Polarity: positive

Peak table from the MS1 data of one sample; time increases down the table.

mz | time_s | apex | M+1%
113.084 | 748 | 3.6e0 | -
112.084 | 748 | 3.0e0 | -
130.974 | 748 | 1.9e1 | -
126.975 | 749 | 6.1e0 | -
112.961 | 749 | 1.0e1 | -
199.993 | 749 | 5.1e0 | -
182.964 | 750 | 4.2e1 | -
151.982 | 750 | 6.1e0 | -
363.831 | 750 | 3.0e0 | -
301.148 | 750 | 1.5e1 | -
408.322 | 750 | 3.0e0 | -
101.509 | 751 | 1.1e1 | -
169.974 | 751 | 1.0e1 | -
102.034 | 751 | 6.1e0 | -
102.135 | 751 | 6.1e0 | -
111.523 | 751 | 3.3e1 | -
138.967 | 751 | 9.1e0 | -
110.519 | 751 | 7.1e0 | -
276.066 | 751 | 5.5e0 | -
522.364 | 752 | 3.1e1 | -
117.963 | 752 | 1.0e1 | -
451.366 | 752 | 9.1e0 | -
100.954 | 752 | 3.7e0 | -
113.967 | 752 | 4.5e1 | -
241.887 | 752 | 3.4e1 | -
115.969 | 752 | 2.9e1 | -
160.990 | 752 | 5.1e0 | -
155.976 | 752 | 4.1e0 | -
473.346 | 753 | 1.4e1 | -
183.967 | 753 | 8.1e0 | -
526.411 | 753 | 5.1e0 | -
149.024 | 754 | 2.4e1 | -
142.990 | 754 | 2.0e1 | -
205.088 | 754 | 1.1e1 | -
101.071 | 754 | 1.1e1 | -
113.513 | 754 | 3.0e0 | -
100.012 | 755 | 1.9e1 | -
468.394 | 755 | 1.5e1 | -
112.520 | 755 | 2.2e1 | -
130.973 | 755 | 1.5e1 | -
101.007 | 755 | 1.1e1 | -
124.955 | 755 | 7.1e0 | -
482.423 | 755 | 6.1e0 | -
112.316 | 755 | 3.0e0 | -
140.999 | 756 | 3.1e1 | -
512.412 | 756 | 2.0e1 | -
256.913 | 756 | 9.1e0 | -
109.519 | 756 | 5.1e0 | -
389.827 | 756 | 4.1e0 | -
143.965 | 756 | 3.3e1 | -
157.007 | 756 | 6.1e0 | -
539.426 | 756 | 5.1e0 | -
113.964 | 757 | 3.9e1 | -
108.964 | 757 | 9.1e0 | -
254.901 | 757 | 5.4e0 | -
451.350 | 757 | 1.9e1 | -
114.018 | 757 | 1.0e1 | -
394.344 | 757 | 4.1e0 | -
168.003 | 758 | 3.0e0 | -
241.888 | 759 | 3.0e1 | -
473.344 | 759 | 2.2e1 | -
126.970 | 759 | 1.1e1 | -
196.002 | 759 | 8.1e0 | -
142.968 | 759 | 1.0e1 | -
139.027 | 759 | 4.1e0 | -
143.962 | 760 | 3.7e1 | -
102.030 | 760 | 4.1e0 | -
223.991 | 760 | 3.2e1 | -
127.975 | 760 | 5.1e0 | -
102.505 | 760 | 5.1e0 | -
301.878 | 760 | 3.2e0 | -
282.914 | 761 | 9.1e0 | -
171.154 | 761 | 5.1e0 | -
130.967 | 761 | 1.1e1 | -
240.884 | 761 | 6.1e0 | -
148.958 | 761 | 3.0e0 | -
110.521 | 762 | 9.1e0 | -
100.963 | 762 | 7.1e0 | -
563.243 | 762 | 4.1e0 | -
277.045 | 762 | 3.0e0 | -
201.977 | 762 | 3.0e0 | -
137.965 | 762 | 1.6e1 | -
150.033 | 762 | 4.1e0 | -
109.023 | 762 | 3.0e0 | -
153.952 | 763 | 7.1e0 | -
167.994 | 763 | 5.1e0 | -
143.959 | 763 | 4.2e1 | -
140.995 | 763 | 2.9e1 | -
243.888 | 763 | 2.6e1 | -
111.983 | 763 | 1.1e1 | -
284.908 | 763 | 9.1e0 | -
149.986 | 763 | 4.5e0 | -
219.994 | 763 | 4.1e0 | -
341.842 | 763 | 3.0e0 | -
241.884 | 764 | 2.3e1 | -
468.388 | 764 | 2.2e1 | -
438.388 | 764 | 1.2e1 | -
176.968 | 764 | 3.0e0 | -
151.987 | 765 | 5.1e0 | -
566.205 | 765 | 3.0e0 | -
101.072 | 765 | 1.6e1 | -
102.127 | 765 | 1.1e1 | -
109.522 | 765 | 6.1e0 | -
130.009 | 765 | 6.1e0 | -
122.962 | 765 | 3.0e0 | -
473.363 | 766 | 2.8e1 | -
117.962 | 766 | 1.0e1 | -
169.984 | 766 | 7.4e0 | -
101.967 | 766 | 5.1e0 | -
158.962 | 767 | 4.1e1 | -
125.968 | 767 | 1.3e1 | -
391.826 | 767 | 5.1e0 | -
108.961 | 767 | 9.1e0 | -
495.386 | 767 | 8.1e0 | -
304.907 | 767 | 4.1e0 | -
337.275 | 768 | 3.6e1 | -
149.026 | 768 | 1.1e1 | -
186.973 | 768 | 4.6e1 | -
215.895 | 768 | 3.0e0 | -
114.522 | 768 | 3.0e0 | -
429.323 | 769 | 2.9e1 | -
101.008 | 769 | 7.1e0 | -
112.466 | 769 | 5.1e0 | -
256.911 | 769 | 1.2e1 | -
114.019 | 769 | 1.0e1 | -
114.972 | 769 | 1.0e1 | -
108.021 | 769 | 6.1e0 | -
149.961 | 769 | 5.1e0 | -
130.971 | 770 | 1.7e1 | -
142.990 | 770 | 1.5e1 | -
159.969 | 770 | 9.6e0 | -
482.422 | 770 | 7.8e0 | -
571.458 | 770 | 3.0e0 | -
113.969 | 771 | 3.6e1 | -
108.520 | 771 | 3.0e0 | -
241.889 | 772 | 3.6e1 | -
509.305 | 772 | 9.8e0 | -
639.174 | 772 | 5.1e0 | -
127.957 | 772 | 4.1e0 | -
130.964 | 772 | 1.3e1 | -
112.961 | 772 | 1.1e1 | -
451.367 | 772 | 8.1e0 | -
115.966 | 773 | 3.4e1 | -
111.521 | 773 | 4.6e1 | -
110.518 | 774 | 7.1e0 | -
109.525 | 774 | 5.1e0 | -
408.805 | 774 | 4.1e0 | -
271.888 | 774 | 3.0e0 | -
313.905 | 774 | 1.1e1 | -
137.965 | 774 | 1.1e1 | -
160.983 | 774 | 5.7e0 | -
154.979 | 775 | 3.7e1 | -
145.957 | 775 | 2.2e1 | -
101.007 | 775 | 8.1e0 | -
124.957 | 775 | 8.1e0 | -
102.505 | 775 | 5.1e0 | -
385.303 | 775 | 2.5e1 | -
144.987 | 775 | 2.3e1 | -
178.987 | 775 | 1.1e1 | -
125.968 | 776 | 1.2e1 | -
319.281 | 776 | 5.1e0 | -
181.982 | 776 | 3.0e0 | -
143.961 | 776 | 4.3e1 | -
101.509 | 777 | 1.0e1 | -
465.233 | 777 | 6.1e0 | -
420.792 | 777 | 3.0e0 | -
272.881 | 777 | 5.1e0 | -
114.071 | 777 | 5.1e0 | -
128.957 | 778 | 1.5e1 | -
109.023 | 778 | 5.1e0 | -
140.465 | 778 | 3.0e0 | -
109.518 | 778 | 4.1e0 | -
241.887 | 779 | 3.4e1 | -
165.983 | 779 | 2.6e1 | -
140.957 | 780 | 2.1e1 | -
195.998 | 780 | 1.0e1 | -
101.503 | 780 | 7.1e0 | -
337.273 | 780 | 2.1e1 | -
491.275 | 780 | 5.1e0 | -
354.285 | 780 | 4.1e0 | -
100.012 | 781 | 2.1e1 | -
178.991 | 781 | 1.5e1 | -
509.286 | 781 | 1.3e1 | -
158.006 | 782 | 1.1e1 | -
149.026 | 782 | 9.3e0 | -
114.014 | 782 | 6.1e0 | -
147.948 | 782 | 5.1e0 | -
306.900 | 782 | 5.1e0 | -
138.982 | 782 | 1.2e1 | -
158.961 | 783 | 4.4e1 | -
465.710 | 783 | 6.5e0 | -
130.966 | 783 | 6.1e0 | -
451.364 | 783 | 3.0e0 | -
363.322 | 783 | 1.1e1 | -
407.348 | 784 | 7.1e0 | -
142.988 | 784 | 1.3e1 | -
100.962 | 784 | 9.1e0 | -
188.968 | 784 | 7.1e0 | -
165.990 | 785 | 2.9e1 | -
110.023 | 785 | 2.6e1 | -
